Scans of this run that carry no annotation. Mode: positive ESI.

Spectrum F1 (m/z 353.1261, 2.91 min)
s > 25 %	247.0950, 309.1244, 335.1146, 353.1212
m 5–25 %	149.0603, 157.1017, 159.0809, 173.0598, 175.0762, 177.0549, 187.0761, 189.0921, 201.0915, 203.0705, 205.0861, 215.1069, 229.0500, 229.0865, 243.1020, 247.0604, 257.0815, 271.1320, 275.0915, 289.0714, 289.1086, 293.0958, 317.1044, 336.0850

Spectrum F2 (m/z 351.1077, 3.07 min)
s > 25 %	333.0987, 351.1059
m 5–25 %	95.0499, 125.0606, 185.0969, 187.0759, 203.0710, 213.0922, 217.0503, 217.0858, 227.0710, 227.1075, 231.0672, 241.0873, 243.0664, 245.0818, 259.0986, 269.1177, 273.0410, 273.0780, 287.0576, 287.0934, 287.1287, 305.1016, 305.1394, 315.1236, 319.1298, 333.1346

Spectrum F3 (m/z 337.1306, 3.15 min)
s > 25 %	291.1211, 319.1215, 337.1267
m 5–25 %	99.0447, 152.0709, 166.0497, 175.0759, 185.0965, 189.0914, 203.0713, 203.1074, 213.0916, 217.0506, 217.0864, 227.1071, 231.0658, 245.1187, 249.1133, 255.1021, 259.0975, 273.1148, 275.1236, 277.1174, 301.1083, 301.1456, 305.1129, 319.0823, 319.1620

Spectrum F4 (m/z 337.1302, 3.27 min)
s > 25 %	150.0777, 231.1004, 245.1170, 273.1135, 277.1085, 291.1241, 301.1086, 319.1208, 337.1275
m 5–25 %	89.0606, 99.0448, 157.1017, 175.0759, 188.0707, 189.0918, 199.0756, 203.0714, 203.1062, 213.0923, 217.0871, 227.1061, 231.0650, 259.0611, 259.0944, 273.0777, 301.1441, 319.0817, 319.1573

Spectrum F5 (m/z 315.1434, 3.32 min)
s > 25 %	315.1417
m 5–25 %	107.0860, 119.0860, 123.0808, 135.0807, 149.0604, 149.0963, 151.0757, 159.0807, 163.0759, 165.0914, 167.0709, 173.0963, 175.1124, 177.0552, 177.0915, 191.0702, 191.1065, 193.0863, 201.0912, 205.1228, 219.1016, 223.0967, 233.1177, 261.1120, 279.1238, 280.1249, 298.1350

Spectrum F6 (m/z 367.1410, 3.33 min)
s > 25 %	95.0500, 109.0657, 189.0922, 201.0913, 215.1087, 229.1237, 243.1024, 247.0973, 257.1187, 285.1141, 285.1498, 289.1090, 303.0879, 303.1246, 321.1359, 331.1189, 331.1499, 349.0925, 349.1306, 367.1367
m 5–25 %	175.0766, 187.1128, 217.0874, 229.0870, 261.0771, 261.1129, 289.0716, 307.1202

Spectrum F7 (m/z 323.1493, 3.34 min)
s > 25 %	145.1019, 147.0813, 161.0964, 173.0960, 175.0754, 189.0551, 189.0913, 199.1119, 201.0912, 203.0706, 203.1073, 213.0913, 217.0852, 231.1012, 241.1225, 245.0799, 245.1173, 259.0963, 259.1325, 263.0919, 277.1083, 277.1441, 287.0921, 287.1238, 305.0652, 305.1029, 305.1393, 323.1481

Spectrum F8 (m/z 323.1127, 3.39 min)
s > 25 %	173.0957, 175.0752, 175.1122, 189.0914, 199.1125, 203.1063, 217.0863, 217.1211, 227.1068, 231.1015, 245.0812, 245.1170, 259.0975, 259.1333, 263.0916, 277.1078, 287.0928, 287.1286, 305.1033, 305.1392, 323.1120
m 5–25 %	95.0497, 157.1016, 159.0808, 161.0964, 213.0911, 231.0660, 277.1443

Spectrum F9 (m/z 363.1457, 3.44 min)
s > 25 %	99.0447, 241.1222, 345.0988, 345.1366, 363.1451
m 5–25 %	109.0658, 121.0657, 173.0975, 175.0756, 211.1135, 215.1074, 225.1291, 229.1236, 231.1028, 239.1080, 243.0675, 253.1234, 257.0833, 257.1184, 271.1344, 275.1288, 285.1153, 299.0928, 299.1288, 303.0878, 317.1409, 327.1242, 327.1622

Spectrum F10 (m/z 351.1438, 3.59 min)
s > 25 %	213.0907, 227.1062, 231.1008, 245.1172, 259.1336, 273.1135, 287.1283, 291.1239, 305.1392, 315.1234, 333.1335, 333.1705, 351.1432
m 5–25 %	109.0651, 159.0808, 173.0958, 185.0968, 189.0908, 199.1123, 203.1066, 217.0869, 241.1217, 245.0800, 255.1020, 287.0918, 305.1023, 315.1593, 333.0984

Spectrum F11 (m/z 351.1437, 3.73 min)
s > 25 %	99.0447, 161.0961, 189.0908, 213.1279, 215.1061, 217.1227, 227.1071, 231.1017, 245.0811, 245.1175, 255.1030, 259.0961, 269.1181, 273.1132, 287.1292, 291.1239, 305.1394, 315.1236, 315.1601, 333.1339, 333.1708, 351.1433
m 5–25 %	157.1008, 173.0957, 187.1126, 213.0913, 319.1198, 333.0978

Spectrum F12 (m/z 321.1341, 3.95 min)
s > 25 %	215.1074, 243.1017, 261.1119, 275.1281, 303.1236, 303.1599, 321.1327
m 5–25 %	159.0809, 161.0962, 173.0961, 187.1119, 199.1117, 201.0911, 201.1288, 215.1434, 219.1012, 229.1228, 233.1174, 243.1382, 247.1328, 257.1183, 257.1541, 261.0767, 261.1485, 285.1129, 285.1494, 289.1093, 303.0875

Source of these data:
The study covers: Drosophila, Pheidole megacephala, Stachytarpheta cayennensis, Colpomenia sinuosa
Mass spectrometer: Q Exactive
Extract: methanol (100%)
Material: seawater dissolved organic matter
Latitude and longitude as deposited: 21.59 N, 157.95 W
Method: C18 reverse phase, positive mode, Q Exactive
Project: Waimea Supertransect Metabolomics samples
